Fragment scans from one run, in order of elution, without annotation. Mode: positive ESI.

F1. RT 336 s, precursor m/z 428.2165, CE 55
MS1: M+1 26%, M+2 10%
strong (>30%): 178.077 179.085
medium (5-30%): 84.081 180.089
weak (<5%): 143.117

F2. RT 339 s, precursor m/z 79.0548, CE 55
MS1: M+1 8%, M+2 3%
strong (>30%): 53.039 79.055
medium (5-30%): 63.998
weak (<5%): 51.024 55.019 61.011 77.039

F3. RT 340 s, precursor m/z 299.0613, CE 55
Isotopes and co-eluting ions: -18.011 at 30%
strong (>30%): 73.048 91.058 266.998 267.998 268.997 283.032 285.029
medium (5-30%): 93.055 223.027 225.043 226.043 227.040 284.030 299.062

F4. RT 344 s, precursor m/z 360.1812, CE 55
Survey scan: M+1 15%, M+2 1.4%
strong (>30%): 74.079 178.077 179.085
medium (5-30%): 180.089
weak (<5%): 121.087

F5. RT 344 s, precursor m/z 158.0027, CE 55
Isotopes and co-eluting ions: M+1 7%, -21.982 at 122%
strong (>30%): 97.008 125.002
medium (5-30%): 55.935 78.998 95.049 106.992
weak (<5%): 53.039 120.024

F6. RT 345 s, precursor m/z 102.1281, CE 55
strong (>30%): 73.065 97.008 102.128
medium (5-30%): 55.055 57.071 58.066 59.050 60.082 60.987 69.034 74.061 74.069 74.097 78.998

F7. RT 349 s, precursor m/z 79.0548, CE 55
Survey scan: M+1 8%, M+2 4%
strong (>30%): 53.039 79.055
medium (5-30%): 63.998
weak (<5%): 51.024 55.019 61.011 77.039

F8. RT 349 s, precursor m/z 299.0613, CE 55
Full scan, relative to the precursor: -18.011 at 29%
strong (>30%): 73.047 91.058 266.997 267.999 268.997 283.031 284.030 285.029
medium (5-30%): 92.057 93.054 225.042 226.045 227.041 299.061

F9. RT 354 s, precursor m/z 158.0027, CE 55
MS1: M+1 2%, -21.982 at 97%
strong (>30%): 97.008 125.002
medium (5-30%): 55.935 57.071 78.998 95.050 106.992
weak (<5%): 53.039 120.024

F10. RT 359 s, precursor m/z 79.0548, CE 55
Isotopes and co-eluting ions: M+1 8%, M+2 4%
strong (>30%): 53.039 79.055
medium (5-30%): 63.999
weak (<5%): 51.024 55.019 61.011 77.039

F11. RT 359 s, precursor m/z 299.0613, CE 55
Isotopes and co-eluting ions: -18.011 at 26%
strong (>30%): 73.047 91.058 266.999 267.998 268.997 283.030 284.030 285.028 299.061
medium (5-30%): 54.016 92.057 93.054 225.043 227.040

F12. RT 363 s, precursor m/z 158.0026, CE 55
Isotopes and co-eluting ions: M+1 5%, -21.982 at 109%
strong (>30%): 97.008 125.002
medium (5-30%): 55.935 78.998 95.049 106.992
weak (<5%): 53.039 120.024

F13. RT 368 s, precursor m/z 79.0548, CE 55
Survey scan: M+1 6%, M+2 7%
strong (>30%): 53.039 79.055
medium (5-30%): 63.998
weak (<5%): 51.024 55.019 61.011 77.039

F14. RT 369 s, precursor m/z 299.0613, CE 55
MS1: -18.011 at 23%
strong (>30%): 73.047 91.058 266.998 267.999 268.996 283.030 284.031 285.028 299.061
medium (5-30%): 93.054 146.936 225.042 226.043 227.040

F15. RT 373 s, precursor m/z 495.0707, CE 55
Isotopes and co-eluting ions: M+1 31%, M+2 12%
strong (>30%): 178.077 179.085
medium (5-30%): 74.024 180.089

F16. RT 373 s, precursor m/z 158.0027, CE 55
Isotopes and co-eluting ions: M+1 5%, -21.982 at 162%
strong (>30%): 97.008 125.003
medium (5-30%): 53.039 55.935 78.998 95.049 106.992

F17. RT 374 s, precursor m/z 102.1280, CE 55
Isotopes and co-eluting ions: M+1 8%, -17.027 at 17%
strong (>30%): 73.065 97.008 102.128
medium (5-30%): 55.055 57.071 58.066 59.050 60.082 60.987 69.034 74.061 74.069 74.097 78.998

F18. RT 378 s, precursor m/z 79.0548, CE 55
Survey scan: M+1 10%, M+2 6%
strong (>30%): 53.039 79.055
medium (5-30%): 63.998
weak (<5%): 51.024 55.019 61.011 62.019 77.039

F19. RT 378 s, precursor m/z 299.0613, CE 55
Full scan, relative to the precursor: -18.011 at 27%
strong (>30%): 73.047 91.058 266.998 267.998 268.997 283.029 284.031 285.029 299.061
medium (5-30%): 92.057 225.043 226.041 227.021 227.043

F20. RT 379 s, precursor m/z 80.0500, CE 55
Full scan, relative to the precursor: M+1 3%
strong (>30%): 80.050
medium (5-30%): 53.039
weak (<5%): 51.024 53.003 54.043 61.011 63.999 65.039 66.047 77.039

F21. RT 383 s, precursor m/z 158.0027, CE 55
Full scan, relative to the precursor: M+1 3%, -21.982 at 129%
strong (>30%): 97.008 125.002
medium (5-30%): 53.039 55.935 78.998 95.050 106.992 120.024
weak (<5%): 57.071

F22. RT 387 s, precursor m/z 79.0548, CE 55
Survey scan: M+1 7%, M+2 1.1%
strong (>30%): 53.039 79.055
medium (5-30%): 63.998
weak (<5%): 51.024 61.011 77.039

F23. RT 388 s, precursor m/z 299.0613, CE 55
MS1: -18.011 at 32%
strong (>30%): 73.047 91.058 266.997 267.998 268.996 283.030 285.029
medium (5-30%): 92.057 93.055 163.878 168.882 225.043 284.031 299.062

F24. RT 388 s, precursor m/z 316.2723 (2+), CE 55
strong (>30%): 74.061
medium (5-30%): 56.050 57.071 209.151 235.166

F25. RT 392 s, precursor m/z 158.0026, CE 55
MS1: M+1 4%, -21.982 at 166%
strong (>30%): 97.008 125.002
medium (5-30%): 53.039 55.935 78.998 95.049 106.992 120.024
weak (<5%): 57.071 72.045

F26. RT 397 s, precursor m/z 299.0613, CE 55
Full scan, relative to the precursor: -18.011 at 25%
strong (>30%): 73.047 91.058 266.999 267.999 268.997 283.031 284.030 285.029
medium (5-30%): 92.057 93.055 225.043 226.043 227.041 299.061

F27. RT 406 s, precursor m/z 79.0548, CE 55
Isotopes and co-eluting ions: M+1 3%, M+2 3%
strong (>30%): 53.039 79.055
medium (5-30%): 63.999
weak (<5%): 51.024 55.019 61.011 77.039

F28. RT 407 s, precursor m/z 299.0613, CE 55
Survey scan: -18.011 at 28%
strong (>30%): 73.047 91.058 266.998 267.999 268.997 283.030 284.030 285.027
medium (5-30%): 81.071 86.060 92.057 225.042 226.043 299.063

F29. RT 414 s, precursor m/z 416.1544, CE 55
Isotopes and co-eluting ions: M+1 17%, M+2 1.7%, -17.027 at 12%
strong (>30%): 73.029

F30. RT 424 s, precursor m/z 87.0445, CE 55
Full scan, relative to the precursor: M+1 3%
strong (>30%): 87.045
medium (5-30%): 69.071
weak (<5%): 53.003 55.019 58.066 59.050 60.045 70.066

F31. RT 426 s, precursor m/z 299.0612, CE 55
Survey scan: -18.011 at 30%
strong (>30%): 73.047 91.058 266.999 267.999 268.997 283.030 284.030 285.028
medium (5-30%): 93.054 223.027 225.042 226.043 227.040 299.061

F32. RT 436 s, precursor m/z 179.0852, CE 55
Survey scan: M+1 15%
strong (>30%): 179.085
weak (<5%): 177.070

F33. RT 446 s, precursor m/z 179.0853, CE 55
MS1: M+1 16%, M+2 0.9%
strong (>30%): 179.085
weak (<5%): 177.069

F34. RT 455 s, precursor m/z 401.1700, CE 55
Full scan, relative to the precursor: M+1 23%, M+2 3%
strong (>30%): 178.077 179.085
medium (5-30%): 75.991 78.019

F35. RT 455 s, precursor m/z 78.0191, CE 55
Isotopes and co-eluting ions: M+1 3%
strong (>30%): 53.039 63.999
medium (5-30%): 51.024 61.012 78.019

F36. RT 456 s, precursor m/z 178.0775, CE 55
strong (>30%): 178.077
weak (<5%): 55.019 70.029 73.029 78.019 101.024

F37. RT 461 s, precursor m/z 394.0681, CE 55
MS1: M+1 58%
strong (>30%): 179.085
medium (5-30%): 52.400 53.026 59.619 60.169 62.539 92.362 94.670 152.030 188.379 215.589

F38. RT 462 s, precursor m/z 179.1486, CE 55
strong (>30%): 177.070

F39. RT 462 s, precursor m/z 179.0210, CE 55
strong (>30%): 152.062 176.062 177.070

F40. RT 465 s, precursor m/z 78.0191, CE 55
strong (>30%): 53.039 63.998 78.019
medium (5-30%): 53.202

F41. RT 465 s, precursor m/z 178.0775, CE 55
strong (>30%): 178.077
weak (<5%): 55.019 73.029 78.019 101.024

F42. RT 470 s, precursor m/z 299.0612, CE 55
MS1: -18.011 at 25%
strong (>30%): 73.048 91.058 179.085 266.999 267.998 268.997 283.030 284.032 285.029
medium (5-30%): 57.071 92.057 225.043 228.022 299.061

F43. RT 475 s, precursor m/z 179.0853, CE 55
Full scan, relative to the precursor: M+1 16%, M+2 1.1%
strong (>30%): 179.085
weak (<5%): 177.070

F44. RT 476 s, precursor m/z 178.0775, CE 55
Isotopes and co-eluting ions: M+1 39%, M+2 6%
strong (>30%): 178.077
weak (<5%): 176.061

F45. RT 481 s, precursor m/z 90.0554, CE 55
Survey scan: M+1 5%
strong (>30%): 61.029
medium (5-30%): 90.055
weak (<5%): 62.033

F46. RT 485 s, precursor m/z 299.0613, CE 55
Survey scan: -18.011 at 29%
strong (>30%): 73.048 91.058 178.077 179.085 266.999 267.998 268.997 282.279 283.029 284.029 285.027
medium (5-30%): 57.071 92.057 180.088

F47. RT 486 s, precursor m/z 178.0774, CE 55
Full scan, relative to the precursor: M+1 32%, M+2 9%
strong (>30%): 178.077
weak (<5%): 177.070 178.045 178.052 178.103 178.110

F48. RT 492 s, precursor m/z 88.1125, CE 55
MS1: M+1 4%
strong (>30%): 61.029
medium (5-30%): 88.113
weak (<5%): 72.045

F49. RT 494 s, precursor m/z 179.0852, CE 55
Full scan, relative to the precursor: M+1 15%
strong (>30%): 179.085
weak (<5%): 177.070

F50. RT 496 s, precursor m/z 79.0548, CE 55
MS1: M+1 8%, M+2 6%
strong (>30%): 53.039 79.055
medium (5-30%): 61.011 63.998 77.039
weak (<5%): 51.024 54.043 55.019

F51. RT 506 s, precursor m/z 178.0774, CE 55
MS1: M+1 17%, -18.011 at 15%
strong (>30%): 178.077
weak (<5%): 149.023

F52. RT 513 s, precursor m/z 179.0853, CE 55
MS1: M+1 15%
strong (>30%): 179.085
weak (<5%): 177.070

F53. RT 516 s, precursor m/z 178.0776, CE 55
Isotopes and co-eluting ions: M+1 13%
strong (>30%): 178.077
weak (<5%): 176.062

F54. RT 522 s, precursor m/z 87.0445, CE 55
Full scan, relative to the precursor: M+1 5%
strong (>30%): 87.044
medium (5-30%): 55.019 59.050 69.071
weak (<5%): 68.026

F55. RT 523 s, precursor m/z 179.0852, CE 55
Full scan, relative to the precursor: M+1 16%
strong (>30%): 179.085
weak (<5%): 177.069

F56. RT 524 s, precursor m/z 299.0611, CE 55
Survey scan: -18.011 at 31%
strong (>30%): 73.047 91.058 266.998 267.999 268.998 283.030 284.031 285.028
medium (5-30%): 55.055 92.057 93.055 226.044 227.040 299.061

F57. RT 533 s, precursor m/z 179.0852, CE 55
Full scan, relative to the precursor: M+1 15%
strong (>30%): 179.085
weak (<5%): 177.070

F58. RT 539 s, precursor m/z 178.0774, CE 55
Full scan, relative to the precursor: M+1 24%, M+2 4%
strong (>30%): 178.077
weak (<5%): 177.070 178.045 178.110

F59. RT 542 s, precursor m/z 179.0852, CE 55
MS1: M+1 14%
strong (>30%): 179.085
weak (<5%): 177.069

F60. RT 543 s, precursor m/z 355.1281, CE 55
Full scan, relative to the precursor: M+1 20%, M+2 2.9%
strong (>30%): 178.077 179.085
medium (5-30%): 180.088
weak (<5%): 91.058

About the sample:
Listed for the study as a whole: Human (Intestinal bacteria), Mouse (Intestinal bacteria), Bacteroides (B.fragilis and B.thetaiotaomicron)
Acquired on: Thermo Q-Exactive HF
Method: Fmoc-derivatization-LC-HRMS
Treatment: 13C-labelled inulin tracer
Material: microbial cells
Time: 24 h
This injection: sample source: Human feces
Title: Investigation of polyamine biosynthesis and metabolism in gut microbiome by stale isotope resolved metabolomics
